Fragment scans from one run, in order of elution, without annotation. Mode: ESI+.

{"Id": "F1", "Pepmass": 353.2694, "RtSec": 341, "peak_mz": [100.111,128.106,156.101,142.086,114.090,112.086,227.176,340.259,244.213,199.180,241.191,239.186,224.164,185.165,213.160,210.149,101.114,225.170,157.105,234.183,95.059,129.109,269.186,297.733,141.113,258.229,341.262,353.273,143.089,228.179,283.202,115.094,255.206,245.216], "intensity": [1000,702,629,402,367,279,217,206,153,150,120,115,83,83,73,69,67,62,56,55,52,49,48,45,42,40,36,34,29,28,27,25,25,20]}

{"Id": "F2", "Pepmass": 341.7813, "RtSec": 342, "peak_mz": [100.111,340.259,234.183,216.207,128.106,156.101,297.733,227.175,224.164,142.086,241.191,210.148,101.114,199.180,114.090,157.137,164.145,202.191,298.235,213.160,185.165], "intensity": [1000,173,159,134,109,95,82,76,69,67,66,65,61,57,54,46,42,34,32,30,29]}

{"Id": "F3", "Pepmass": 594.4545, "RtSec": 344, "peak_mz": [129.102,133.085,326.244,245.186,173.128,201.123,142.086,378.285,177.113,376.277,385.290,100.111,257.200,439.331,213.159,371.936,196.132,370.290,111.043,388.790,276.711,333.249,227.173,445.302,369.774,340.258,104.051,366.288,220.167,385.941,563.908,556.900,443.803,114.090,137.059,557.406], "intensity": [1000,571,515,474,460,336,290,283,258,254,243,221,211,206,199,193,188,171,153,150,143,143,139,139,136,132,131,128,124,123,123,121,120,114,112,107]}

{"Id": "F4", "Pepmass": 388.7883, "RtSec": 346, "peak_mz": [142.086,326.244,114.090,276.710,112.086,220.168,333.252,225.171,213.160,340.259,196.133,255.171,185.165,227.175,277.211,333.753,327.247,143.089,312.228,100.111,388.791,282.715,341.263,171.149,226.174,150.129,156.102,128.106,95.059,129.102,115.093,214.163,334.255,199.144,277.713,228.179], "intensity": [1000,618,449,373,326,287,257,245,235,192,174,159,158,148,117,103,97,82,54,52,43,42,38,36,34,33,33,31,30,30,29,27,24,24,21,20]}

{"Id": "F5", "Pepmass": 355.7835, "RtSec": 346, "peak_mz": [100.111,128.106,156.101,142.086,114.090,340.260,227.176,258.229,112.086,185.165,354.275,199.180,355.786,213.160,239.187,210.149,101.114,141.113,269.186,241.195,244.213,234.183,341.263,157.105,129.109,143.089,95.059,115.094,224.165,259.231,228.179,326.244,297.733], "intensity": [1000,510,464,433,381,238,200,199,141,131,117,112,110,97,79,65,62,62,58,51,45,43,40,36,32,31,27,25,25,25,24,24,22]}

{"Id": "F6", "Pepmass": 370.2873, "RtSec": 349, "peak_mz": [370.290,364.286,129.102,364.953,294.892,257.197,358.945,295.226,312.290,365.287,289.217,97.100,368.268,100.111,294.279,359.278,101.106,130.105,111.116,95.084,121.100,321.245,109.100,240.170,135.116], "intensity": [1000,238,140,69,61,48,28,26,20,18,16,16,15,11,10,10,9,9,8,7,7,7,7,6,6]}

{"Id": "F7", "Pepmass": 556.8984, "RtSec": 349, "peak_mz": [554.931,129.101,385.292,257.197,553.923,546.422,554.425,312.290], "intensity": [1000,87,53,33,31,24,23,23]}

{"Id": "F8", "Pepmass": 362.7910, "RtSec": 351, "peak_mz": [100.111,128.106,156.101,354.275,112.086,199.180,241.191,227.176,244.213,142.086,114.090,239.186,224.164,362.794,101.114,157.105,129.105,355.278,360.281,258.228,141.113,283.202,304.741,269.186,95.059,255.206,359.948,115.086], "intensity": [1000,550,518,208,152,142,141,122,108,102,97,95,84,82,64,45,42,38,34,31,30,30,28,27,26,25,25,22]}

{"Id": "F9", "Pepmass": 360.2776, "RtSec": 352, "peak_mz": [100.111,128.106,156.101,354.275,112.086,241.191,199.180,227.176,239.187,114.090,142.086,224.165,244.213,101.114,258.229,157.105,129.108,283.202,355.278,304.741,340.260,141.113,255.206,360.281,95.059,269.186], "intensity": [1000,580,544,204,166,146,139,126,111,109,103,95,81,65,54,48,45,41,39,32,32,30,29,26,26,21]}

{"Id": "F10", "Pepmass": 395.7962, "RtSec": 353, "peak_mz": [340.259,142.086,100.111,283.717,326.244,112.086,227.175,114.090,225.171,156.101,213.159,220.168,128.106,185.165,284.219,354.275,340.761,196.133,210.149,341.262,255.170,269.186,327.247,241.191,395.799,143.089,95.059,289.723,101.114,199.181,226.173,157.105,365.952,228.179,370.289,214.163], "intensity": [1000,957,837,537,511,505,468,462,392,383,280,226,221,205,189,166,164,150,146,141,125,108,94,91,75,74,65,58,55,49,48,37,36,36,34,34]}

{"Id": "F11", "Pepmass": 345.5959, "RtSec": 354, "peak_mz": [100.111,241.191,304.741,216.206,224.164,305.242,156.101,128.106,101.114,227.175,164.145,199.181,217.210,142.085,129.102,225.168,340.258,305.745,255.207,340.925], "intensity": [1000,341,336,275,152,144,111,80,66,66,62,44,38,32,32,28,27,25,22,21]}

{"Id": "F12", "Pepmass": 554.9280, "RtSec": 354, "peak_mz": [554.931,129.102,385.293,186.124,257.198,551.304,547.921,552.266,255.046,312.289,365.953,407.216,254.037,546.420,548.425,553.164,354.275,362.794,553.269,545.926,513.384,378.289,546.914,552.305,217.118,100.111,250.146,385.795,441.835,535.234,378.789,340.261,130.105,490.883,547.424,226.216], "intensity": [1000,97,71,50,45,37,37,36,30,21,21,20,19,18,16,15,15,15,14,12,12,11,11,10,10,10,9,9,9,9,9,8,8,8,8,7]}

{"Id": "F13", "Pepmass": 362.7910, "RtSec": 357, "peak_mz": [100.111,128.106,156.102,258.229,354.275,142.086,114.091,227.176,362.794,199.181,340.260,129.103,241.193,185.165,112.086,141.113,359.948,101.114,157.105,224.165,213.160,239.187,115.086,283.202,360.282,257.197,355.279,259.232,269.187,131.128,290.220,244.213,228.179,341.263,210.149], "intensity": [1000,662,600,256,212,189,178,173,147,145,122,117,105,80,77,68,67,59,55,54,50,49,49,47,42,40,39,37,29,25,24,24,21,21,20]}

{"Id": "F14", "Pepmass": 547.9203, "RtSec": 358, "peak_mz": [547.923,129.101,539.414,378.285,538.919,312.290,257.197,539.915,378.786,115.086,243.182,513.388,371.277,385.292,313.291,340.283,217.119,483.877,434.825,499.371,369.772,540.416,340.260], "intensity": [1000,79,44,40,38,32,29,19,17,15,14,9,9,9,8,7,7,7,7,6,6,5,5]}

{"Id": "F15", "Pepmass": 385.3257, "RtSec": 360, "peak_mz": [100.111,114.090,326.244,227.175,142.086,210.149,283.718,340.260,213.160,202.191,150.129,185.165,128.106,196.133,327.247,157.137,156.102,284.219,101.114,199.181,341.263,255.171,129.103,115.093,211.152,228.179,214.163,269.188,203.194,143.089,100.075,197.137], "intensity": [1000,585,548,532,351,275,231,229,219,215,213,177,168,166,109,108,93,90,79,73,42,40,37,36,34,33,31,29,28,27,22,22]}

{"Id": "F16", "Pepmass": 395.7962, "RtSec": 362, "peak_mz": [142.086,340.259,326.244,114.090,112.086,227.175,276.710,213.160,220.168,100.111,283.717,239.187,196.133,185.165,255.170,225.171,340.761,327.247,341.263,354.275,277.211,143.089,156.101,199.180,210.149,395.800,284.219,269.186,95.059,128.106,228.178,289.723,115.094,241.191,214.163,150.129], "intensity": [1000,641,561,430,352,351,242,195,192,161,159,153,143,138,127,120,115,96,91,82,79,78,71,66,59,58,51,48,42,42,35,34,34,31,26,23]}

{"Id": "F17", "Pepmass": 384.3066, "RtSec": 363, "peak_mz": [276.710,340.260,326.244,220.168,100.111,142.086,216.207,227.175,283.718,196.133,277.211,340.761,114.090,213.160,202.191,327.247,185.165,150.129,284.219,341.263,156.102,210.148,277.712,255.171,199.180,217.210,128.106,101.114,221.170,143.089,129.102,214.162,354.275,164.127,157.137,197.136], "intensity": [1000,970,952,868,604,483,433,411,362,359,324,295,235,226,167,162,119,119,113,106,73,70,59,59,57,53,51,47,43,36,36,35,35,34,30,29]}

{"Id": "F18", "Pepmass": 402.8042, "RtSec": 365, "peak_mz": [100.111,142.086,156.101,340.259,128.106,112.086,114.090,227.176,290.725,326.244,225.171,347.267,213.160,185.165,210.149,250.144,354.275,269.186,291.227,347.769,234.183,241.191,341.263,101.114,368.291,224.164,232.133,255.170,327.247,157.105,402.807,158.081,143.089,95.059,199.180,244.213], "intensity": [1000,500,485,364,329,302,289,280,277,264,224,224,214,171,129,127,104,99,93,91,68,65,65,64,59,56,53,52,51,46,45,42,40,36,36,35]}

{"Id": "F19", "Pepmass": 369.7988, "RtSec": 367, "peak_mz": [100.111,128.106,156.101,258.229,354.275,199.180,369.802,241.193,227.175,368.291,101.114,141.113,283.202,157.105,129.109,224.164,256.718,355.278,259.232,114.091,213.196,112.086,131.128], "intensity": [1000,678,596,260,196,174,171,118,108,96,63,59,53,53,50,48,42,36,33,32,29,28,23]}

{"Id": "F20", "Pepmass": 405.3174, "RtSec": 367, "peak_mz": [100.111,142.086,156.101,326.244,340.259,114.090,128.106,213.160,112.086,185.165,227.175,290.725,347.268,225.171,354.275,269.186,210.149,405.320,234.183,255.170,327.247,244.213,341.263,347.769,291.227,299.244,371.313,241.191,101.114,199.180,143.089,357.297,196.133,368.291,157.105,224.165], "intensity": [1000,790,534,465,462,444,375,310,283,262,260,242,220,203,153,128,119,101,89,87,82,80,79,77,75,72,70,68,66,63,56,54,53,52,51,45]}

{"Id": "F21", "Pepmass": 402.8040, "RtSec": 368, "peak_mz": [100.111,142.086,156.101,340.259,326.244,114.090,128.106,112.086,227.175,213.160,347.268,290.725,185.165,225.171,354.275,210.149,269.186,347.769,234.183,255.170,327.247,241.191,291.227,341.262,199.180,244.213,283.718,196.133,143.089,371.313,101.114,299.244,239.187,368.291,157.105,402.807], "intensity": [1000,852,537,489,473,456,352,332,312,293,265,256,252,209,201,133,129,107,93,91,89,86,86,85,81,68,68,67,65,64,63,63,56,55,50,48]}

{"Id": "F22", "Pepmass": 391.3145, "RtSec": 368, "peak_mz": [100.111,290.725,347.268,227.175,340.259,202.191,234.183,291.227,142.086,347.769,326.244,354.275,210.149,156.101,114.090,128.106,213.159,196.133,341.263,185.164,120.080,233.165,224.165,291.729,101.114,199.180,157.137,348.270,129.102,203.195,241.191,327.247,355.278,283.718,220.168,261.160], "intensity": [1000,836,593,484,458,440,395,309,248,231,219,198,180,151,136,102,91,89,84,73,71,70,69,68,68,65,62,57,52,51,42,42,41,39,38,33]}

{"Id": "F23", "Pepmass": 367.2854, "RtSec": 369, "peak_mz": [100.111,128.106,156.101,258.229,354.275,199.180,227.176,241.194,101.114,141.113,283.202,129.109,157.105,224.164,256.718,355.278,114.091,259.232], "intensity": [1000,545,471,215,153,138,103,77,66,43,42,42,40,33,31,29,28,27]}

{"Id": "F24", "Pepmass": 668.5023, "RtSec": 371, "peak_mz": [340.259,100.111,453.343,467.359,341.263,354.275,210.149,326.244,227.175,213.159,580.443,199.181,185.165,468.363,454.347,101.114,355.278,142.086,327.247,241.191,581.446,224.164,196.133,156.101,211.151,114.090], "intensity": [1000,489,253,215,193,189,181,173,160,105,102,81,61,61,60,38,35,33,30,30,29,27,27,26,25,25]}

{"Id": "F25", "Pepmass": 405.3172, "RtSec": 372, "peak_mz": [142.086,100.111,114.090,326.244,340.259,156.101,227.175,128.106,213.160,185.165,112.086,354.275,357.297,347.268,405.320,199.181,283.718,255.170,244.213,269.186,210.149,327.247,239.187,341.263,143.089,299.244,241.191,196.133,225.171,220.168,347.769,290.725,234.183,284.219,141.113,101.114], "intensity": [1000,623,572,513,483,409,295,284,282,246,214,194,159,154,144,141,139,128,103,98,92,91,89,83,80,74,71,67,62,59,55,52,47,44,42,36]}

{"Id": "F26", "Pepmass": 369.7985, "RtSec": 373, "peak_mz": [100.111,128.106,156.101,258.229,354.275,369.802,199.180,227.175,129.103,241.193,368.289,101.114,114.091,141.113,283.202,142.086,115.086,157.105,256.718,257.197,355.278,224.165,259.232,213.197], "intensity": [1000,424,383,178,139,122,109,91,89,73,70,63,40,39,36,36,33,32,30,28,27,24,23,21]}

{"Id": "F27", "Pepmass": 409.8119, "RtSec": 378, "peak_mz": [100.111,156.101,340.259,142.086,128.106,354.275,114.090,227.176,112.086,213.160,185.165,269.186,210.149,297.733,241.191,234.183,341.263,371.313,225.171,101.114,290.726,199.180,368.291,244.213,354.777,326.244,355.278,239.186,306.252,157.105,224.165,298.235,409.815,143.089,357.298,255.171], "intensity": [1000,426,361,324,299,299,176,158,135,130,130,93,77,75,71,70,67,66,66,65,65,59,57,54,53,52,45,44,43,37,28,26,26,25,24,24]}

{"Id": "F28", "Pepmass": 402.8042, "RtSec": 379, "peak_mz": [142.086,227.175,340.260,114.090,326.244,283.718,100.111,112.086,347.268,239.187,213.160,354.276,156.101,199.180,185.165,341.263,269.186,284.219,210.149,196.133,255.170,347.769,128.106,143.089,327.247,241.191,371.314,402.808,228.178,355.279,299.245,258.229,157.137,95.059,115.093,101.114], "intensity": [1000,534,522,452,314,307,303,270,243,205,145,141,139,134,128,106,104,98,96,96,91,89,83,71,56,51,48,48,47,42,39,38,35,34,30,27]}

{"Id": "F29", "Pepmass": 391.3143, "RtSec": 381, "peak_mz": [227.175,283.717,100.111,340.259,347.268,216.207,284.219,142.085,347.769,326.243,114.090,196.133,156.101,210.149,129.101,199.180,157.138,341.263,284.721,354.275,348.271,128.106,217.210,101.113,228.179,213.160,185.164,327.246,276.710,290.726,143.088,255.170,269.187,197.137,241.191,220.169], "intensity": [1000,862,668,662,549,440,343,332,190,187,186,180,114,114,110,110,100,83,68,64,62,60,59,53,51,46,41,40,35,32,30,29,28,28,27,26]}

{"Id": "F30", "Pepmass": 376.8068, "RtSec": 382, "peak_mz": [100.111,156.101,128.106,376.810,368.290,258.229,241.192,101.114,213.196,276.710,220.167,326.244,129.103,333.252], "intensity": [1000,217,213,100,93,79,72,67,62,41,31,30,27,24]}

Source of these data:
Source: Photorhabdus or Xenorhabdus
Mass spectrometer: impact
Preparation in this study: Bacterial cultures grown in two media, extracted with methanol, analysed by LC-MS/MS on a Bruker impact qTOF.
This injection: extract: methanol; method: Bruker impact qTOF LC-MS/MS; material: bacterial culture extract
Data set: PhotoXeno Thai screen
